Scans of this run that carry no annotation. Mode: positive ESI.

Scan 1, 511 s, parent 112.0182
89.0023	100
98.0076	48
112.0182	27
88.0045	7
101.0112	5
70.0656	5
79.9970	5
100.0130	5
97.0098	4
107.0128	4

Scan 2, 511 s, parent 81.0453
81.0452	100
54.0345	69
79.0549	10
78.0502	5

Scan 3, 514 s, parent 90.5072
72.0813	100
70.0656	4

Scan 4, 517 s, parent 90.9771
69.8593	100
69.8552	32
54.9320	14
85.0465	13
59.7341	12

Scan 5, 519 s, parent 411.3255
411.3232	100
69.0704	68
83.0861	19
81.0702	15
95.0856	13
109.1011	11
67.0546	11
57.0704	9
93.0702	8
55.0549	5

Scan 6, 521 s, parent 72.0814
72.0813	100
55.0549	38
57.0579	10
70.1132	5
55.0186	2
56.0501	2

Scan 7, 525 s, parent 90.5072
72.0813	100
72.0449	5
70.0657	5

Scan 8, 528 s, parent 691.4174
691.4156	100
86.0968	32
245.1850	7
219.1736	5

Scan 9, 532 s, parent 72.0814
72.0813	100
55.0550	40
57.0580	10
55.0187	1
56.0502	1

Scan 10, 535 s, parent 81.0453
54.0345	100
81.0453	99
79.0549	7
53.0394	4

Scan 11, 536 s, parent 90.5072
72.0813	100
70.0658	6
72.0449	3

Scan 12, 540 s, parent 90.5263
72.0813	100
71.9128	4
65.0265	3

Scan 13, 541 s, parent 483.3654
483.3657	100
81.0704	4
67.0547	3
95.0855	3
83.0859	3
107.0856	3
69.0701	2
145.0280	2
55.0550	2
145.0121	2

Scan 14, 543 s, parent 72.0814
72.0813	100
55.0549	42
57.0580	12
55.0184	3
53.0393	2

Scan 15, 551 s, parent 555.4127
555.4163	100
391.2812	58
254.1376	41
236.1274	25
190.1227	9
331.1630	8
163.1122	7
208.1343	6
279.1576	6
443.2898	6

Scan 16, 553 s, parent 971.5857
971.5820	100
938.5877	88
219.1741	36
369.2039	32
301.1761	26
677.3969	14
733.4293	13
734.4330	11
443.2388	10
923.5582	10

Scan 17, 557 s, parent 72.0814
72.0813	100
55.0549	42
57.0580	12
55.0185	3
56.0501	2

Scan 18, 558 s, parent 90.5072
72.0813	100
72.0450	15
70.0657	4

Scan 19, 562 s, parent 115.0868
73.0765	100
59.0372	42
56.0502	42
72.0814	26
115.0867	22
70.0656	22
97.0763	17
74.0606	12
82.0529	11
69.0704	6

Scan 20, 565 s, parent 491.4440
491.4452	100
222.7920	4
119.9875	4

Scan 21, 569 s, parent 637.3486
637.3478	100
107.0493	66
415.1745	23
163.1116	17
83.0495	10
70.0459	7
471.2368	5
563.2254	5
489.2587	5
149.0594	3

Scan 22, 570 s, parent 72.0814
72.0813	100
55.0549	39
57.0580	11
56.0502	2
55.0185	2
54.0346	2

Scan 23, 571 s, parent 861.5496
163.1115	100
107.0493	66
415.1744	38
471.2370	25
527.3000	25
83.0496	22
149.0595	20
147.0802	13
219.1740	12
563.2278	11

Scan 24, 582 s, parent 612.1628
299.0609	100
225.0425	91
355.0692	61
91.0577	45
223.0634	39
297.0817	25
73.0473	24
285.0090	23
283.0302	18
114.0735	17

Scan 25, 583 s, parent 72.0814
72.0813	100
55.0549	31
57.0580	12
55.0186	2
56.0502	2
53.0393	1
54.0345	1
70.0657	1

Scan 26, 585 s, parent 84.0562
57.0535	100
56.0502	55
84.0562	54
67.0297	3

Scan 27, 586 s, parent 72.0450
55.0549	100
72.0449	48
57.0580	37
55.0185	7
56.0501	6
54.0345	5
53.0393	4

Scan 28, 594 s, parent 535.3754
535.3738	100
475.3546	81
321.1389	4
318.7886	4
429.1311	3
521.0260	3
442.4774	3
59.9943	3

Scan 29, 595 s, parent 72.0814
72.0813	100
55.0549	29
57.0580	12
55.0185	3
56.0501	2
53.0393	1
70.0657	1
54.0345	1

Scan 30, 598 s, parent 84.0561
57.0535	100
84.0562	75
56.0502	54
67.0296	5
67.0548	4

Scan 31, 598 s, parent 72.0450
55.0549	100
72.0449	40
57.0580	34
55.0186	9
56.0502	7
53.0393	5
70.0657	4
54.0345	3

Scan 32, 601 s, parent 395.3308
395.3281	100
69.0704	46
83.0859	18
81.0703	11
57.0705	11
55.0550	9
97.0648	9
95.0861	9
197.1319	7
157.1008	6

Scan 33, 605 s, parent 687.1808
225.0426	100
299.0612	86
91.0578	76
356.0704	75
355.0696	67
300.0616	57
223.0632	43
73.0473	41
226.0435	38
285.0085	32

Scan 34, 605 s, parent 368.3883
368.3870	100
130.1588	14
57.0705	7
312.3258	7
88.0760	2
74.0969	2
60.0815	2
101.0602	2
138.0453	2
252.2626	2

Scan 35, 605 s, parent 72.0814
72.0813	100
55.0549	28
57.0580	10
55.0186	3
56.0502	2
53.0394	1
54.0345	1
70.0657	1

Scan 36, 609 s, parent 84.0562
57.0535	100
84.0563	66
56.0502	59
67.0297	4
67.0549	4

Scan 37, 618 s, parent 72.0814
72.0813	100
55.0549	29
57.0580	12
55.0185	3
56.0502	2
70.0656	1
54.0345	1

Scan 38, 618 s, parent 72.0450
55.0549	100
72.0449	42
57.0580	40
55.0185	11
56.0502	7
70.0657	5
53.0393	4
54.0345	4

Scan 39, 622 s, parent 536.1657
299.0609	100
167.0552	40
91.0577	40
73.0473	22
283.0298	19
149.0447	18
344.9756	18
415.0360	16
266.9988	15
281.0500	14

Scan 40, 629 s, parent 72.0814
72.0813	100
55.0549	27
57.0580	11
55.0186	5
56.0501	2
70.0657	1
53.0392	1

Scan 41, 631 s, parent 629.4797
586.4387	100
474.3127	74
418.2497	66
530.3757	61
250.0621	54
306.1251	46
362.1876	36
57.0707	31
226.0982	11
170.0366	11

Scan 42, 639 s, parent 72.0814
72.0813	100
55.0549	29
57.0580	11
55.0186	5
56.0502	2
53.0392	1
70.0657	1

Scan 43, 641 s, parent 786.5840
786.5838	100
562.3330	30
674.4565	15
450.2097	11
432.2000	10
544.3223	8
488.2601	4
376.1358	3
725.9908	2
332.7734	2

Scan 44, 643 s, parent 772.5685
772.5680	100
391.2811	55
335.2181	50
519.3629	17
407.2400	8
279.1563	4
207.1349	4
349.2339	4
179.1038	3
575.4304	3

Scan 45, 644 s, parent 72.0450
55.0549	100
72.0449	37
57.0580	37
55.0186	16
56.0501	7
53.0393	4
70.0656	4

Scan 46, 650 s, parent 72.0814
72.0813	100
55.0549	29
57.0580	12
55.0186	5
56.0502	2
70.0657	1
53.0394	1

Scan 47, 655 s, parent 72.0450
55.0549	100
72.0449	39
57.0580	34
55.0185	20
56.0502	7
53.0393	5
70.0657	4

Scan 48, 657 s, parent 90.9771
71.1004	100
58.8880	64
90.9774	62
73.0847	57
65.0393	49
81.0622	49

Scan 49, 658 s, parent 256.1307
256.1299	100
238.0987	23
215.1035	12
137.0820	12
214.1093	11
149.0822	10
173.0820	9
135.0662	9
110.0717	8
200.0928	7

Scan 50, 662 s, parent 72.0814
72.0813	100
55.0549	35
57.0580	13
55.0186	7
56.0502	2
53.0393	1
70.0658	1
54.0344	1

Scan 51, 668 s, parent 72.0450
55.0549	100
72.0449	42
57.0580	38
55.0186	21
56.0502	6
70.0656	5
54.0346	5
53.0393	4

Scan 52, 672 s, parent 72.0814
72.0813	100
55.0549	29
57.0580	11
55.0185	6
56.0502	2
53.0393	1
70.0657	1

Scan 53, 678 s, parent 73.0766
73.0765	100
56.0502	79
56.0583	10
71.3814	2

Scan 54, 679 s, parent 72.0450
55.0549	100
57.0580	39
72.0449	35
55.0186	19
56.0502	8
70.0657	5
53.0393	4

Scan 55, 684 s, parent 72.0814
72.0813	100
55.0550	31
57.0580	11
55.0186	6
56.0502	3
70.0658	1
53.0393	1

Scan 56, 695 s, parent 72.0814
72.0813	100
55.0550	29
57.0580	11
55.0186	6
56.0502	2
70.0656	1
53.0393	1

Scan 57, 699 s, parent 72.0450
55.0549	100
57.0580	39
72.0449	38
55.0185	25
56.0502	8
70.0657	4
53.0393	4

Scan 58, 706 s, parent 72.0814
72.0813	100
55.0549	30
57.0580	12
55.0185	7
56.0502	3
53.0394	2
70.0657	1

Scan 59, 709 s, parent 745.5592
745.5561	100
521.3068	18
409.1812	16
633.4312	9
297.0574	2
658.1489	2
394.1932	2
197.1648	2
402.6772	2
361.3517	2

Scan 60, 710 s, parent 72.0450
55.0550	100
57.0580	40
72.0449	38
55.0186	23
56.0502	7
70.0657	4
53.0393	4

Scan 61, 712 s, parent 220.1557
220.1544	100
111.0918	96
136.0869	76
110.0714	73
137.0822	71
109.0763	69
177.1136	60
162.1023	49
112.0874	46
178.1084	46

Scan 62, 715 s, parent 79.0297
52.0189	100
79.0295	15
63.9984	5
66.0345	3

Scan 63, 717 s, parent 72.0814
72.0813	100
55.0549	32
57.0580	12
55.0185	5
56.0502	2
53.0393	1
70.0658	1

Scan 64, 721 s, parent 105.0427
105.0451	100
64.0189	68
55.0187	8
78.0341	6

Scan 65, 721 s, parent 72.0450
55.0549	100
72.0449	48
57.0580	36
55.0186	11
56.0501	7
70.0657	4
53.0393	4

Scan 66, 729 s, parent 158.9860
117.9596	100
84.9601	84
76.9334	57
128.0192	44
135.9701	23
158.9858	21
94.9438	16
151.0350	16
102.9705	11
125.9861	10

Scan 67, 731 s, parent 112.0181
89.0023	100
98.0075	63
112.0180	7
88.0045	6
79.9969	5
97.0096	5

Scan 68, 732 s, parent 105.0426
60.9583	100
81.0148	13
90.0197	8
72.0095	7
105.0450	5
93.0245	4
79.0546	4
70.0083	3
71.9141	3
71.9175	3

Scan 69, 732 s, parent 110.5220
87.0044	100
88.0045	14
77.9992	13
96.0096	11
72.9376	8
97.0098	7
99.0139	4
90.9480	4

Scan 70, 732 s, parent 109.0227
86.0068	100
95.0120	12
77.0016	11
98.0136	8
70.9423	5
109.0225	4
74.9982	3

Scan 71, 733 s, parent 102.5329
56.9655	100
79.0183	32
88.0233	15
70.0131	9
71.0792	3

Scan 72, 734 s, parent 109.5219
87.0044	100
77.9992	12
96.0096	11
86.0067	4
72.9376	4

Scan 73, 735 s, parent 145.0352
121.9662	100
62.9297	41
122.0193	29
103.9558	14
145.0349	4

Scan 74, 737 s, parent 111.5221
88.0046	100
97.0096	52
89.0024	44
98.0076	26
56.9654	9
77.0136	6
68.9285	5

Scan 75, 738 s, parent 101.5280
56.9654	100
79.0183	49
70.0131	24
88.0235	7

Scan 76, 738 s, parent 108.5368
86.0067	100
95.0119	12
77.0015	10
70.9423	4

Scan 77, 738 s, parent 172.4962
122.0192	100
150.0140	92
132.0034	36
99.0035	30
149.9402	20
90.9035	17
145.0351	15
131.9297	13
148.9769	12
130.9663	11

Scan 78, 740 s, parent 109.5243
87.0044	100
77.9991	13
96.0096	10
72.9376	4
86.0069	3

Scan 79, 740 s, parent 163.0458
140.0296	100
163.0456	53
139.9819	10
84.9600	8
122.0191	8
138.0340	7
80.9454	5
116.9663	4

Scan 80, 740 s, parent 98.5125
56.9655	100
57.0458	4

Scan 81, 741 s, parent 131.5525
122.0193	100
99.0035	51
86.0968	16
97.0079	12
78.9975	5
80.9930	4
104.0088	4

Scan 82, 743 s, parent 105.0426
60.9583	100
70.1019	37
81.0149	26
95.0495	10
105.0451	9
56.9655	8
97.0081	6

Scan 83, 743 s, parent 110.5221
87.0044	100
88.0045	20
77.9992	14
97.0098	13
96.0096	11
72.9376	7
90.9481	4
56.9655	4
88.0235	4

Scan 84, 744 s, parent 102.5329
56.9655	100
79.0183	38
88.0235	22
70.0131	12

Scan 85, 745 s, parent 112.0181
89.0023	100
98.0075	57
77.0133	21
56.9655	12
70.9424	12
68.0081	9
88.0047	7
79.9972	6
61.0404	5
97.0099	3

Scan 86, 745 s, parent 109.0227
86.0068	100
95.0119	13
77.0016	11
98.0137	8
74.9981	4
56.9655	4
70.9422	4
109.0225	4
67.0548	3

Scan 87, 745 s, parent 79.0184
79.0217	100
63.9984	61
61.0113	22
71.2220	6
71.2186	4
53.5139	4

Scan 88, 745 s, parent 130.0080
97.0079	100
120.0237	36
88.9530	19
78.9975	19
84.0448	16
130.0078	5
102.0132	4
106.9634	4
60.9871	4
84.0812	4

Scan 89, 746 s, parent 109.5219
87.0044	100
96.0096	13
77.9992	10
72.9376	3

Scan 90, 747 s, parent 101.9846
56.9655	100
79.0184	51
88.0235	24
70.0131	12

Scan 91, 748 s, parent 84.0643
56.0502	100

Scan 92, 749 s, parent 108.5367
86.0067	100
95.0121	12
77.0016	9
67.0548	7
56.9654	4
70.9424	4
88.9529	3

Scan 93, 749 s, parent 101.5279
56.9654	100
79.0183	56
70.0131	21
88.0235	13

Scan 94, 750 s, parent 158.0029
125.0025	100
97.0079	67
106.9921	61
78.9975	23
148.0183	9
130.0079	8
120.0237	5
112.1122	5
158.0028	3

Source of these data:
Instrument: Q Exactive Plus
Preparation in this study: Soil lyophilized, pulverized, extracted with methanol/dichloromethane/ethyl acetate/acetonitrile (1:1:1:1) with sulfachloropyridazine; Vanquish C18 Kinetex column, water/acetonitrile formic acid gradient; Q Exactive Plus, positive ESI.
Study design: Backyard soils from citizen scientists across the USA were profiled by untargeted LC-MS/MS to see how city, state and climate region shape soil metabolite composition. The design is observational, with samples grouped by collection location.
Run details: setting: city: Spring; method: C18 reverse phase, positive mode, Q Exactive Plus; extract: methanol/dichloromethane/ethyl acetate/acetonitrile 1:1:1:1; material: backyard soil; state: TX
Project: Universtiy of Oklahoma USA soils 2019
